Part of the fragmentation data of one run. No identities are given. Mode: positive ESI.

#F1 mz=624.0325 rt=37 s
m/e rel_int
331.955 2
393.967 5
413.977 2
415.974 2
455.987 3
475.994 5
477.989 7
540.005 13
558.016 7
622.030 100

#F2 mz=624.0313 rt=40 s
m/e rel_int
351.961 2
393.968 3
413.977 3
415.972 3
455.987 3
475.992 3
477.990 4
540.006 15
541.005 2
558.014 5
622.028 100
624.032 2

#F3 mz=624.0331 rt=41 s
m/e rel_int
331.953 2
393.970 4
413.975 3
415.974 3
455.987 3
475.989 4
477.988 7
540.004 15
558.016 4
622.028 100
624.037 2

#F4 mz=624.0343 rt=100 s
m/e rel_int
331.953 3
393.970 6
413.976 3
415.972 2
455.987 3
475.993 4
477.988 7
540.006 16
541.004 2
558.015 4
622.028 100
624.031 3

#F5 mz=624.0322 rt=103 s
m/e rel_int
351.959 3
393.969 3
413.976 2
415.972 3
455.987 3
475.993 4
477.990 6
540.006 14
541.008 3
558.016 5
622.029 100
624.030 3

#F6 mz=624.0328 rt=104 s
m/e rel_int
331.951 3
393.970 4
413.974 4
415.973 2
455.983 3
475.992 4
477.989 6
540.006 13
541.009 3
558.015 6
622.028 100
624.034 3

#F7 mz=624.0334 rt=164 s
m/e rel_int
331.952 3
393.969 5
413.978 3
415.972 2
455.988 4
475.995 4
477.990 7
540.005 16
541.009 2
558.017 5
622.029 100
624.032 3

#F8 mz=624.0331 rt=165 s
m/e rel_int
331.953 2
351.957 2
393.970 4
415.971 3
455.985 3
475.992 4
477.989 6
540.005 16
541.010 2
558.015 4
622.030 100
624.031 2

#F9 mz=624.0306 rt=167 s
m/e rel_int
331.954 3
393.969 5
413.974 2
415.973 2
455.986 3
475.993 3
477.988 7
540.004 15
558.016 6
622.028 100
624.035 3

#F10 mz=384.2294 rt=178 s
m/e rel_int
156.138 11
157.142 2
178.119 19
183.149 28
184.155 2
205.130 100
206.133 4
211.126 5
223.135 2
293.197 3
313.203 2
376.225 3

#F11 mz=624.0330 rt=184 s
m/e rel_int
331.952 2
351.961 2
393.970 3
413.979 2
415.971 2
455.984 4
475.993 5
477.989 7
540.006 17
541.006 3
558.018 6
622.028 100
624.033 2

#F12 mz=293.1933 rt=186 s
m/e rel_int
138.129 3
139.047 3
153.057 5
156.136 11
157.052 5
171.067 6
175.110 6
184.115 5
193.123 20
194.084 60
195.086 10
198.125 4
202.125 9
207.127 5
211.127 15
212.095 100
213.098 10
220.134 6
226.072 4
230.105 78
231.109 8
234.101 3
239.105 21
248.113 19
257.116 19
262.092 4
275.129 4
283.163 4

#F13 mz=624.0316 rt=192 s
m/e rel_int
331.954 3
393.969 5
415.969 4
455.988 4
475.994 3
477.988 7
540.004 15
541.006 2
558.015 5
622.029 100
624.032 3

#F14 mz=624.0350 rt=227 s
m/e rel_int
393.971 4
413.977 3
455.987 3
457.983 2
475.993 3
477.988 6
540.006 13
541.009 2
558.014 5
622.029 100
624.034 3

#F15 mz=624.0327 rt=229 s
m/e rel_int
353.955 3
393.969 5
413.975 3
415.970 2
455.986 4
475.995 3
477.988 7
540.006 14
558.017 6
622.029 100
624.033 2

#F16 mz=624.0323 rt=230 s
m/e rel_int
331.951 3
393.967 4
413.978 3
415.970 3
455.988 2
475.993 5
477.990 5
540.005 15
541.009 2
558.014 5
622.029 100
624.034 4

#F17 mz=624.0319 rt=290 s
m/e rel_int
331.951 3
393.971 4
413.976 4
415.974 3
455.987 3
475.990 3
477.988 8
540.004 17
541.008 3
558.014 6
622.029 100
624.037 2

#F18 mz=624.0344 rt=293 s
m/e rel_int
331.953 2
393.969 3
413.975 3
415.970 3
455.985 5
475.993 5
477.988 7
540.005 15
541.009 2
558.018 5
622.029 100
624.032 3

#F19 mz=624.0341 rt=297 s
m/e rel_int
331.955 2
351.960 2
393.969 5
413.975 4
415.967 3
455.986 3
475.994 3
477.987 6
540.004 17
541.004 3
558.017 5
622.029 100
624.030 3

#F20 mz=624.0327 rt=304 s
m/e rel_int
289.942 3
331.952 2
351.960 2
393.969 3
413.975 3
415.968 3
455.989 3
475.994 4
477.989 7
540.006 19
541.005 4
558.016 5
622.030 100
624.029 3

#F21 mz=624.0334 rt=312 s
m/e rel_int
269.938 2
331.952 3
351.958 2
393.969 5
413.977 2
415.973 3
455.988 3
475.994 5
477.988 8
540.007 13
541.008 3
558.014 5
622.028 100
622.278 3
624.035 3

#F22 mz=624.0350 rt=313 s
m/e rel_int
311.946 3
331.953 3
351.959 3
393.968 5
395.967 2
413.974 3
455.985 4
475.991 4
477.986 8
540.004 14
541.009 3
558.016 5
559.013 2
622.028 100
622.286 2
624.036 3

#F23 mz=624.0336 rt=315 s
m/e rel_int
331.952 3
349.962 2
393.969 3
413.978 3
415.974 2
455.982 3
475.994 3
477.990 7
540.006 17
558.015 5
622.029 100

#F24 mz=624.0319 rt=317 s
m/e rel_int
289.944 3
331.949 4
351.958 2
393.970 4
413.976 3
415.971 3
455.988 4
475.992 6
477.990 6
540.005 17
541.007 2
558.016 7
622.029 100
624.036 4

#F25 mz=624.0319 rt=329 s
m/e rel_int
331.953 2
352.938 2
393.970 2
413.979 3
415.970 3
455.987 2
475.993 5
477.989 6
540.003 18
541.009 4
558.016 5
622.029 100
624.034 4

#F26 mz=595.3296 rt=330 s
m/e rel_int
317.140 57
318.142 15
335.152 100
336.155 20
337.153 5
353.162 65
354.168 9
483.204 6
539.268 8
595.328 27

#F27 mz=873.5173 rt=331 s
m/e rel_int
279.084 4
317.141 50
318.147 11
319.155 5
335.152 100
336.156 20
353.163 57
354.163 10
483.204 5
539.268 27
540.269 8
595.330 61
596.334 14
597.333 12

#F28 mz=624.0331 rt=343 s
m/e rel_int
351.960 2
353.955 2
393.969 4
413.974 2
415.972 3
455.985 3
457.983 2
475.994 5
477.987 6
540.005 15
558.019 5
622.029 100
624.032 2

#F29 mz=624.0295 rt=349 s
m/e rel_int
351.962 2
393.969 3
413.974 3
415.970 3
455.986 3
475.990 3
477.990 9
540.005 13
558.017 5
622.029 100
624.033 3

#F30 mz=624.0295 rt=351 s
m/e rel_int
351.956 3
393.969 3
413.974 3
415.975 5
455.986 3
475.992 4
477.987 7
540.006 16
558.014 8
622.029 100
624.035 4

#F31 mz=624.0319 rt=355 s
m/e rel_int
269.935 3
289.938 3
393.968 5
413.976 3
415.971 4
455.989 4
475.992 4
477.991 5
540.004 17
541.006 2
558.016 6
622.029 100
624.031 4

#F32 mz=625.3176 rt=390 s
m/e rel_int
191.108 7
192.114 4
204.973 4
209.117 4
251.128 5
331.953 6
393.972 4
413.974 5
415.969 3
455.985 4
475.991 7
476.982 4
477.989 9
540.004 19
541.009 3
558.016 9
559.024 3
622.029 100
623.032 28
625.314 4

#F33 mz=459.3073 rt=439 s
m/e rel_int
266.192 5
457.349 36
459.307 100

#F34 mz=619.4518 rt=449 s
m/e rel_int
175.133 12
269.932 14
289.941 14
351.959 12
353.958 21
391.989 12
393.970 21
413.975 14
415.970 22
455.987 16
475.989 34
477.991 45
540.004 100
541.012 13
558.014 39

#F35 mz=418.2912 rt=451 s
m/e rel_int
306.165 17
418.291 100

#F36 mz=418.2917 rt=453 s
m/e rel_int
304.151 4
306.164 14
416.274 6
418.292 100

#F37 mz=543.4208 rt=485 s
m/e rel_int
156.064 10
183.064 8
185.079 3
212.127 4
258.132 6
370.257 10
482.382 13
483.391 6
543.421 100

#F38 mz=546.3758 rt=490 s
m/e rel_int
165.054 17
183.065 24
185.084 7
201.071 10
205.049 5
243.088 6
377.192 9
432.237 11
434.249 16
437.216 5
489.316 17
490.313 5
491.307 6
543.421 24
544.359 21
544.428 14
546.375 100

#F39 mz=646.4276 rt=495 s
m/e rel_int
207.138 14
216.098 10
234.148 18
235.144 5
262.142 10
280.155 28
362.157 6
422.184 6
474.281 14
475.285 5
534.302 19
535.297 5
586.407 19
587.412 7
646.428 100

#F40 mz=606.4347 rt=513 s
m/e rel_int
189.126 11
190.122 18
199.112 6
217.122 35
219.137 7
235.133 26
236.138 7
258.148 44
259.149 8
276.158 100
277.160 25
294.168 7
304.154 8
322.164 40
323.168 12
324.168 6
336.179 60
337.181 14
364.175 21
365.177 8
382.183 15
434.288 49
435.289 15
448.304 10
494.310 9
495.318 9
604.431 6
606.435 46

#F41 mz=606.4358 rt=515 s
m/e rel_int
189.124 12
190.122 17
207.143 8
216.135 5
217.121 32
234.147 9
235.132 26
245.114 6
258.147 58
259.151 7
263.123 8
276.158 100
277.160 11
294.169 7
295.156 5
304.155 8
322.164 54
323.169 18
336.180 45
337.184 15
364.173 26
382.182 14
434.288 46
435.293 22
436.294 8
448.307 6
494.310 14
606.434 40

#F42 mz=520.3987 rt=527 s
m/e rel_int
149.097 6
163.109 6
173.095 2
181.122 3
190.121 9
191.107 18
192.111 4
204.144 2
208.058 2
208.135 4
209.117 7
219.098 3
232.132 16
237.110 3
250.143 100
251.147 16
278.137 29
279.141 6
296.148 19
297.151 5
362.265 5
408.274 18
409.276 4
410.284 2
520.398 81

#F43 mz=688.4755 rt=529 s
m/e rel_int
216.134 6
234.146 5
244.134 7
249.114 6
251.091 15
262.144 5
272.126 4
305.171 6
306.138 5
308.147 18
404.202 7
514.310 6
516.327 13
521.402 4
572.392 5
576.351 7
576.508 4
577.358 6
610.471 4
628.453 24
629.455 15
630.460 8
686.459 16
688.475 100

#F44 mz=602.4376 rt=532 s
m/e rel_int
225.076 3
376.169 6
378.186 6
488.293 8
489.297 7
490.314 31
491.317 8
493.265 4
600.421 23
602.437 100

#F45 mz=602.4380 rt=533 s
m/e rel_int
225.071 2
376.173 6
378.187 5
488.295 10
489.300 6
490.313 28
491.317 6
546.376 2
600.422 24
602.437 100

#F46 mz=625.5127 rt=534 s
m/e rel_int
221.043 8
264.119 10
331.957 8
352.946 7
393.968 6
415.972 6
455.988 5
456.980 7
475.990 5
477.989 9
540.003 23
541.010 9
559.022 7
622.026 100
623.030 65

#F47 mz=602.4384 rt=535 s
m/e rel_int
360.176 2
378.189 5
488.294 7
490.313 20
491.316 6
600.420 14
602.438 100

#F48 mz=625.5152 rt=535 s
m/e rel_int
264.122 10
287.947 5
351.959 5
393.974 9
413.976 6
475.992 9
477.987 7
540.006 16
541.007 8
558.012 10
622.028 100
623.031 50

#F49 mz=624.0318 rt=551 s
m/e rel_int
289.939 2
331.955 2
393.967 3
413.976 4
415.972 4
455.985 3
475.990 5
477.987 7
540.006 15
541.006 4
558.016 6
559.019 2
622.029 100
624.032 4

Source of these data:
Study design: Soil samples, solvent and system blanks, and retention time standard mixes supporting a 3D LC-MS imaging study of tomato and pepper plants. The runs are support data with no treatment comparison.
Run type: blank
Project: 3D Nightshades Soils, Blanks, Standards
MassIVE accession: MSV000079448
